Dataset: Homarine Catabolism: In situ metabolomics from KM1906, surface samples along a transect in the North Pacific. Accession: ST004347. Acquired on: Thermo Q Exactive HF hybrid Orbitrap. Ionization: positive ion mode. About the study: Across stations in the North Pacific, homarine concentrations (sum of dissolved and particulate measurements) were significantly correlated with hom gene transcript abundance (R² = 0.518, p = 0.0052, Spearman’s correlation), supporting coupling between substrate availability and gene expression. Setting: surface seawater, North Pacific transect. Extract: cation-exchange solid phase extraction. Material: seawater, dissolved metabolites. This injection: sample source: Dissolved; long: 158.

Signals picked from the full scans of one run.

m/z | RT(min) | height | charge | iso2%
73.085 | 9.96 | 1.7e4 | - | -
216.123 | 9.98 | 1.6e4 | - | -
228.123 | 9.98 | 1.6e4 | - | -
143.045 | 9.99 | 2.4e4 | - | -
178.108 | 9.99 | 2.2e4 | - | -
290.035 | 10.01 | 1.7e4 | - | -
182.048 | 10.01 | 1.6e4 | - | -
236.149 | 10.04 | 2.6e4 | - | -
95.019 | 10.04 | 1.8e4 | - | -
202.934 | 10.04 | 1.7e4 | - | -
198.950 | 10.04 | 1.6e4 | - | -
102.055 | 10.05 | 1.5e4 | - | -
158.118 | 10.07 | 2.2e4 | - | -
101.108 | 10.09 | 4.5e4 | - | -
256.059 | 10.09 | 3.1e4 | - | -
340.349 | 10.09 | 1.7e4 | - | -
88.022 | 10.09 | 1.7e4 | - | -
381.298 | 10.09 | 1.6e4 | - | -
124.041 | 10.10 | 2.1e4 | - | -
205.069 | 10.12 | 7.9e4 | - | -
257.037 | 10.12 | 2.6e4 | - | -
154.050 | 10.13 | 5.2e4 | - | -
297.974 | 10.15 | 1.5e4 | - | -
158.986 | 10.17 | 1.7e4 | - | -
239.026 | 10.18 | 1.8e4 | - | -
115.087 | 10.18 | 1.7e4 | - | -
318.940 | 10.20 | 1.7e4 | - | -
411.057 | 10.21 | 2.0e4 | - | -
232.061 | 10.21 | 1.8e4 | - | -
202.144 | 10.21 | 1.7e4 | - | -
93.070 | 10.21 | 1.6e4 | - | -
318.896 | 10.24 | 1.6e4 | - | -
304.249 | 10.28 | 2.0e4 | - | -
227.306 | 10.28 | 1.9e4 | - | -
164.982 | 10.28 | 1.5e4 | - | -
155.118 | 10.29 | 1.7e4 | - | -
142.080 | 10.29 | 1.5e4 | - | -
159.077 | 10.32 | 2.9e4 | - | -
124.051 | 10.32 | 2.1e4 | - | -
304.900 | 10.34 | 1.7e4 | - | -
318.939 | 10.34 | 1.5e4 | - | -
162.076 | 10.36 | 2.0e4 | - | -
203.103 | 10.37 | 3.1e4 | - | -
200.968 | 10.37 | 2.5e4 | - | -
155.107 | 10.37 | 2.2e4 | - | -
182.048 | 10.37 | 2.0e4 | - | -
123.117 | 10.37 | 1.6e4 | - | -
246.099 | 10.37 | 1.5e4 | - | -
141.955 | 10.39 | 4.0e4 | - | -
298.909 | 10.40 | 2.2e4 | - | -
153.077 | 10.40 | 1.8e4 | - | -
158.986 | 10.40 | 1.6e4 | - | -
101.080 | 10.42 | 2.5e4 | - | -
136.062 | 10.42 | 1.6e4 | - | -
266.101 | 10.42 | 1.6e4 | - | -
318.028 | 10.43 | 2.0e4 | - | -
196.976 | 10.43 | 1.7e4 | - | -
128.107 | 10.43 | 1.7e4 | - | -
129.066 | 10.43 | 1.5e4 | - | -
124.042 | 10.45 | 2.3e4 | - | -
202.180 | 10.45 | 1.9e4 | - | -
72.045 | 10.45 | 1.5e4 | - | -
156.991 | 10.47 | 3.1e4 | - | -
163.937 | 10.47 | 1.8e4 | - | -
477.870 | 10.47 | 1.8e4 | - | -
294.877 | 10.47 | 1.6e4 | - | -
335.979 | 10.48 | 4.7e4 | - | -
164.971 | 10.48 | 1.6e4 | - | -
193.095 | 10.50 | 1.9e4 | - | -
107.061 | 10.50 | 1.6e4 | - | -
209.013 | 10.50 | 1.5e4 | - | -
223.037 | 10.51 | 2.0e4 | - | -
97.017 | 10.53 | 7.8e4 | - | -
126.053 | 10.53 | 3.5e4 | - | -
174.994 | 10.53 | 2.4e4 | - | -
267.003 | 10.53 | 2.0e4 | - | -
102.055 | 10.53 | 1.8e4 | - | -
164.982 | 10.53 | 1.8e4 | - | -
220.933 | 10.53 | 1.7e4 | - | -
212.165 | 10.53 | 1.6e4 | - | -
232.912 | 10.53 | 1.5e4 | - | -
242.045 | 10.54 | 1.9e4 | - | -
314.887 | 10.54 | 1.8e4 | - | -
314.147 | 10.54 | 1.7e4 | - | -
162.907 | 10.54 | 1.7e4 | - | -
113.060 | 10.54 | 1.5e4 | - | -
214.984 | 10.56 | 2.7e4 | - | -
244.061 | 10.56 | 1.5e4 | - | -
120.066 | 10.58 | 4.1e4 | - | -
245.021 | 10.58 | 1.8e4 | - | -
447.347 | 10.58 | 1.7e4 | - | -
188.948 | 10.58 | 1.7e4 | - | -
390.965 | 10.58 | 1.6e4 | - | -
222.950 | 10.58 | 1.5e4 | - | -
340.349 | 10.58 | 1.5e4 | - | -
145.097 | 10.58 | 1.5e4 | - | -
208.935 | 10.59 | 4.0e4 | - | -
128.144 | 10.59 | 1.6e4 | - | -
176.092 | 10.61 | 3.8e4 | - | -
357.880 | 10.61 | 2.2e4 | - | -
